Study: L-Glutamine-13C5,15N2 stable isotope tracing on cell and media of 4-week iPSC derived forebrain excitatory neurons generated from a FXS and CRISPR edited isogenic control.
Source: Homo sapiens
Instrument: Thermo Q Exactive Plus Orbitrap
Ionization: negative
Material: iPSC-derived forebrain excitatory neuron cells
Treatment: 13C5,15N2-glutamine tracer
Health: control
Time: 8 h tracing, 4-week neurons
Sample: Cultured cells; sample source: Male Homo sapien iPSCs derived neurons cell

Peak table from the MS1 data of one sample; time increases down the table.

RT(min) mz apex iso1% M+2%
6.44 172.051 3.1e5 - -
6.44 226.073 3.1e5 - -
6.44 241.084 3.0e5 - -
6.44 135.019 3.0e5 - -
6.44 143.036 2.9e5 - -
6.44 242.105 2.9e5 - -
6.44 224.094 2.9e5 - -
6.44 176.057 2.8e5 - -
6.44 107.037 2.8e5 - -
6.44 182.047 2.7e5 - -
6.44 170.046 2.5e5 - -
6.44 117.068 2.5e5 - -
6.44 232.084 2.4e5 - -
6.44 223.074 2.4e5 - -
6.44 169.097 2.3e5 - -
6.44 257.116 2.3e5 - -
6.44 115.014 2.3e5 - -
6.44 244.084 2.3e5 - -
6.44 219.089 2.2e5 - -
6.44 230.068 2.1e5 - -
6.44 227.105 2.1e5 - -
6.44 251.105 2.1e5 - -
6.44 269.116 2.1e5 - -
6.44 189.041 2.1e5 - -
6.44 158.054 2.0e5 - -
6.44 162.030 2.0e5 - -
6.44 252.101 2.0e5 - -
6.44 267.100 2.0e5 - -
6.44 197.083 2.0e5 - -
6.44 118.004 1.9e5 - -
6.44 102.055 1.8e5 - -
6.44 266.116 1.8e5 - -
6.44 123.030 1.8e5 - -
6.44 246.100 1.8e5 - -
6.44 195.067 1.6e5 - -
6.44 146.046 1.6e5 - -
6.44 227.069 1.5e5 - -
6.44 226.110 1.5e5 - -
6.44 229.073 1.4e5 - -
6.44 258.100 1.4e5 - -
6.44 282.111 1.4e5 - -
6.44 107.060 1.4e5 - -
6.44 124.014 1.4e5 - -
6.44 135.038 1.4e5 - -
6.44 180.041 1.3e5 - -
6.44 168.041 1.3e5 - -
6.44 188.082 1.3e5 - -
6.44 216.052 1.3e5 - -
6.44 221.068 1.3e5 - -
6.44 253.121 1.3e5 - -
6.44 231.089 1.3e5 - -
6.44 149.071 1.3e5 - -
6.44 137.054 1.3e5 - -
6.44 208.934 1.2e5 - -
6.44 238.074 1.2e5 - -
6.44 249.090 1.2e5 - -
6.44 285.111 1.2e5 - -
6.44 235.074 1.2e5 - -
6.44 245.079 1.2e5 - -
6.44 290.037 1.2e5 - -
6.44 273.111 1.2e5 - -
6.44 189.089 1.2e5 - -
6.44 259.095 1.2e5 - -
6.44 281.116 1.2e5 - -
6.44 165.066 1.2e5 - -
6.44 160.070 1.2e5 - -
6.44 271.095 1.1e5 - -
6.44 231.100 1.1e5 - -
6.44 167.045 1.1e5 - -
6.44 268.096 1.1e5 - -
6.44 234.100 1.1e5 - -
6.44 163.051 1.1e5 - -
6.44 242.068 1.0e5 - -
6.44 238.109 1.0e5 - -
6.44 270.111 1.0e5 - -
6.44 240.100 1.0e5 - -
6.44 227.094 1.0e5 - -
6.44 248.080 1.0e5 - -
6.44 262.094 1.0e5 - -
6.44 296.127 1.0e5 - -
6.44 224.058 1.0e5 - -
6.44 233.104 1.0e5 - -
6.44 206.046 1.0e5 - -
6.44 226.085 9.9e4 - -
6.44 272.116 9.6e4 - -
6.44 139.061 9.6e4 - -
6.44 256.121 9.3e4 - -
6.44 233.068 9.1e4 - -
6.44 283.096 9.1e4 - -
6.44 260.116 9.0e4 - -
6.44 256.084 8.9e4 - -
6.44 257.079 8.9e4 - -
6.44 122.054 8.9e4 - -
6.44 256.096 8.7e4 - -
6.44 123.038 8.7e4 - -
6.46 235.121 2.3e5 7 -
6.48 116.073 3.4e5 - -
6.48 116.076 1.6e5 - -
6.48 276.109 1.1e5 - -
6.51 117.020 2.1e5 - -
6.51 80.010 9.8e4 - -
6.51 152.001 8.9e4 - -
6.53 573.116 4.7e5 - -
6.53 286.054 1.7e5 - -
6.53 128.071 1.2e5 - -
6.56 192.087 1.7e5 - -
6.56 128.009 1.5e5 - -
6.56 99.055 8.7e4 - -
6.58 291.157 5.7e5 12 -
6.58 132.029 2.1e5 - -
6.58 274.070 1.5e5 - -
6.58 574.120 1.3e5 - -
6.58 119.035 8.6e4 - -
6.60 116.075 9.1e4 - -
6.63 117.019 4.5e5 - -
6.63 131.043 1.5e5 - -
6.63 181.051 1.2e5 - -
6.63 271.095 1.1e5 - -
6.63 260.116 1.1e5 - -
6.63 294.111 1.1e5 - -
6.63 253.121 1.0e5 - -
6.63 84.044 1.0e5 - -
6.63 170.072 9.7e4 - -
6.63 72.992 9.4e4 - -
6.63 234.100 9.3e4 - -
6.63 270.112 9.3e4 - -
6.63 244.120 9.1e4 - -
6.63 84.019 9.1e4 - -
6.63 110.071 8.9e4 - -
6.63 215.057 8.6e4 - -
6.63 156.066 8.6e4 - -
6.65 466.103 1.6e5 16 -
6.65 124.970 1.3e5 - -
6.66 405.116 5.5e5 15 2
6.66 294.099 1.3e5 - -
6.66 335.101 1.3e5 - -
6.68 685.248 3.0e5 38 9
6.68 282.099 1.5e5 - -
6.68 119.072 1.5e5 - -
6.68 304.981 1.3e5 - -
6.68 207.996 8.8e4 - -
6.68 580.219 5.7e5 27 6
6.68 472.231 1.9e5 21 -
6.70 545.177 6.3e5 30 5
6.70 208.993 3.2e5 - -
6.70 286.971 1.7e5 - -
6.70 563.229 1.7e5 - -
6.70 226.039 1.4e5 - -
6.70 152.001 1.3e5 - -
6.70 203.051 1.1e5 - -
6.70 324.109 9.4e4 - -
6.70 378.097 1.5e5 28 41
6.70 403.173 1.3e5 19 -
6.70 292.141 1.1e5 - -
6.72 391.155 4.5e5 - -
6.72 361.142 1.4e5 39 -
6.72 154.086 1.2e5 - -
6.72 406.903 1.0e5 - -
6.72 197.064 8.7e4 - -
6.73 421.079 9.2e4 17 -
6.75 399.097 5.7e5 20 9
6.75 163.039 4.0e5 - -
6.75 119.049 3.0e5 - -
6.75 586.180 2.8e5 33 6
6.75 212.057 2.2e5 - -
6.75 79.956 1.4e5 - -
6.75 336.899 1.3e5 10 9
6.75 212.075 1.1e5 - -
6.75 103.998 9.3e4 - -
6.75 360.131 1.3e5 - -
6.75 564.185 1.1e5 41 19
6.75 392.159 1.1e5 - -
6.77 186.086 4.5e5 - -
6.77 76.003 2.8e5 - -
6.77 150.055 2.0e5 - -
6.77 181.063 1.7e5 - -
6.77 389.143 1.2e5 - -
6.77 197.083 1.2e5 - -
6.77 141.030 1.1e5 - -
6.77 432.010 1.1e5 21 -
6.77 118.004 1.0e5 - -
6.77 97.003 1.0e5 - -
6.77 123.044 1.0e5 - -
6.77 168.041 9.4e4 - -
6.77 107.049 9.1e4 - -
6.77 440.178 9.1e4 23 -
6.77 144.019 9.1e4 - -
6.78 311.169 3.1e5 - -
6.79 405.105 4.0e5 17 -
6.79 170.996 3.9e5 - -
6.79 232.925 2.8e5 - -
6.79 456.143 2.7e5 23 -
6.79 265.044 2.2e5 6 -
6.79 440.148 1.7e5 15 -
6.79 194.083 1.5e5 - -
6.79 172.070 1.2e5 - -
6.79 522.184 1.2e5 - -
6.79 218.022 1.0e5 - -
6.79 594.212 8.6e4 - -
6.80 297.153 1.3e5 - -
6.82 106.980 4.3e5 - -
6.82 134.060 2.1e5 - -
6.82 131.083 1.1e5 - -
6.82 151.039 9.1e4 - -
6.82 235.075 8.9e4 - -
6.84 121.029 6.2e5 - -
6.84 242.041 2.3e5 - -
6.84 312.110 1.2e5 - -
6.87 90.970 1.2e5 - -
6.87 596.214 1.1e5 25 -
6.89 174.954 9.4e4 - -
6.91 115.029 1.4e5 - -
6.91 227.105 1.3e5 - -
6.91 170.072 1.1e5 - -
6.92 567.159 9.9e4 29 -
6.94 244.059 1.2e5 8 -
6.94 139.014 9.5e4 - -
6.94 189.041 9.1e4 - -
6.94 553.208 1.1e5 26 -
6.96 135.044 7.7e5 - -
6.96 405.116 6.8e5 19 -
6.96 160.076 5.8e5 - -
6.96 202.087 4.9e5 - -
6.96 466.103 2.6e5 19 -
6.96 707.230 2.1e5 - -
6.96 516.086 1.6e5 21 7
6.96 158.060 1.3e5 - -
6.96 190.087 9.7e4 - -
6.97 364.102 5.9e5 18 -
6.99 280.119 1.9e5 17 -
6.99 165.055 1.0e5 - -
6.99 386.084 1.0e5 - -
6.99 478.157 2.8e5 23 6
6.99 530.169 1.1e5 26 -
7.01 222.098 1.0e5 - -
7.01 120.066 1.0e5 - -
7.01 503.226 1.0e5 20 -
7.03 254.105 5.3e5 6 -
7.03 152.072 1.6e5 - -
7.03 125.023 1.0e5 - -
7.06 296.102 3.8e5 - -
7.06 172.097 2.4e5 - -
7.06 207.051 1.3e5 - -
7.06 361.008 1.1e5 11 -
7.06 236.078 1.1e5 - -
7.06 283.030 9.4e4 - -
7.08 94.003 3.2e5 - -
7.08 117.020 3.2e5 - -
7.08 367.106 1.9e5 - -
7.08 118.004 1.6e5 - -
7.08 97.003 1.2e5 - -
7.08 83.013 1.1e5 - -
7.08 123.030 1.1e5 - -
7.08 149.082 9.6e4 - -
7.08 109.003 9.5e4 - -
7.08 215.057 9.5e4 - -
7.08 123.067 8.9e4 - -
7.08 206.069 8.6e4 - -
7.11 344.103 1.4e5 - -
7.11 167.020 1.3e5 - -
7.11 162.959 1.0e5 - -
7.11 338.005 1.3e5 - -
7.13 163.024 3.1e5 - -
7.13 103.002 1.6e5 - -
7.13 351.067 1.1e5 - -
7.13 76.987 1.0e5 - -
7.13 258.983 1.4e5 - -
7.15 78.918 4.1e5 - -
7.15 117.020 2.3e5 - -
7.15 115.014 1.9e5 - -
7.15 239.140 1.3e5 - -
7.15 186.020 1.1e5 - -
7.15 260.980 1.1e5 - -
7.15 212.057 1.1e5 - -
7.15 322.058 1.0e5 - -
7.15 215.068 9.6e4 - -
7.15 119.035 9.4e4 - -
7.15 180.041 8.8e4 - -
7.18 80.916 4.5e5 - -
7.18 324.083 1.4e5 - -
7.18 255.822 1.4e5 - -
7.18 220.007 9.1e4 - -
7.18 160.070 9.1e4 - -
7.18 353.090 8.9e4 11 -
7.18 221.997 1.2e5 - -
7.18 257.819 1.1e5 - -
7.20 135.023 3.1e5 - -
7.21 293.049 5.8e5 8 -
7.21 322.083 2.3e5 - -
7.21 323.060 2.1e5 - -
7.23 192.988 4.6e5 - -
7.23 309.064 4.3e5 13 -
7.23 194.985 1.9e5 - -
7.23 167.044 1.3e5 - -
7.23 185.154 1.2e5 - -
7.25 313.024 1.6e5 - -
7.25 271.068 1.3e5 - -
7.25 308.068 1.0e5 - -
7.25 158.126 9.6e4 - -
7.25 201.802 9.1e4 - -
7.27 334.992 2.8e5 16 -
7.27 132.867 2.5e5 - -
7.27 103.039 1.2e5 - -
7.27 167.836 1.2e5 - -
7.27 170.832 1.2e5 - -
7.27 154.086 1.0e5 - -
7.28 529.163 2.2e5 17 7
7.30 191.056 6.3e5 - -
7.30 325.095 4.6e5 - -
7.30 209.060 3.4e5 - -
7.30 164.835 2.4e5 - -
7.30 194.996 2.3e5 - -
7.30 322.095 1.7e5 12 -
7.30 169.833 1.4e5 - -
7.30 294.179 1.3e5 - -
7.30 462.129 1.1e5 - -
7.30 316.981 6.2e5 9 9
7.30 269.015 2.1e5 - -
7.30 315.985 1.4e5 - -
7.30 406.018 1.1e5 - -
7.30 470.115 9.5e4 - -
7.32 238.007 5.2e5 - -
7.32 165.837 2.6e5 - -
7.32 104.024 2.1e5 - -
7.32 135.039 1.5e5 - -
7.32 444.007 1.3e5 - -
7.32 378.097 1.1e5 - -
7.32 153.041 1.0e5 - -
7.32 260.078 9.0e4 - -
7.33 287.912 1.9e5 - -
7.34 218.103 7.0e5 - -
7.34 172.957 4.9e5 - -
7.34 214.048 4.4e5 - -
7.34 110.060 4.0e5 - -
7.34 384.051 3.5e5 9 38
7.34 94.003 3.0e5 - -
7.34 135.036 2.0e5 - -
7.34 76.003 2.0e5 - -
7.34 98.035 1.9e5 - -
7.34 323.038 1.5e5 - -
7.34 328.169 1.5e5 - -
7.34 324.099 1.3e5 - -
7.34 109.003 1.3e5 - -
7.34 168.041 1.2e5 - -
7.34 84.027 1.2e5 - -
7.34 150.886 1.2e5 - -
7.34 295.050 1.1e5 16 51
7.34 76.987 1.1e5 - -
7.34 211.931 1.1e5 - -
7.35 312.909 5.3e5 31 47
7.35 362.069 4.9e5 13 36
7.35 377.086 2.4e5 - -
7.35 292.104 1.6e5 - -
7.35 336.899 1.5e5 16 -
7.35 430.065 1.4e5 - -
7.35 329.923 1.1e5 - -
7.37 284.049 6.4e5 - -
7.37 330.919 5.0e5 24 46
7.37 316.081 5.0e5 - -
7.37 288.909 4.9e5 - -
7.37 198.954 4.8e5 - -
7.37 209.934 4.0e5 - -
7.37 363.023 3.9e5 - -
7.37 258.921 3.9e5 - -
7.37 132.885 3.8e5 - -
7.37 246.057 3.1e5 - -
7.37 163.839 3.0e5 - -
7.37 276.932 2.8e5 - -
7.37 288.090 2.7e5 - -
7.37 206.072 2.0e5 - -
7.37 335.043 1.8e5 - -
7.37 216.046 1.6e5 - -
7.37 162.842 1.4e5 - -
7.37 311.912 1.3e5 - -
7.37 286.047 1.3e5 22 -
7.37 164.839 1.3e5 - -
7.37 252.942 1.2e5 - -
7.37 234.922 1.2e5 - -
7.37 310.902 1.2e5 - -
7.37 303.049 1.2e5 - -
7.37 248.054 1.1e5 - -
7.37 153.066 9.8e4 - -
7.37 249.062 9.5e4 - -
7.37 384.038 8.8e4 - -
7.37 292.892 8.7e4 - -
7.37 406.903 8.7e4 - -
7.37 294.994 1.4e5 - -
7.37 362.028 1.0e5 - -
7.39 232.083 3.2e5 - -
7.39 207.088 1.9e5 - -
7.39 146.866 1.6e5 - -
7.39 233.924 1.5e5 - -
7.39 262.094 1.5e5 - -
7.39 144.869 1.5e5 - -
7.39 149.054 1.3e5 - -
7.39 201.089 1.2e5 - -
7.39 187.073 1.2e5 - -
7.39 79.029 1.2e5 - -
7.39 126.030 1.2e5 - -
7.39 195.051 1.1e5 - -
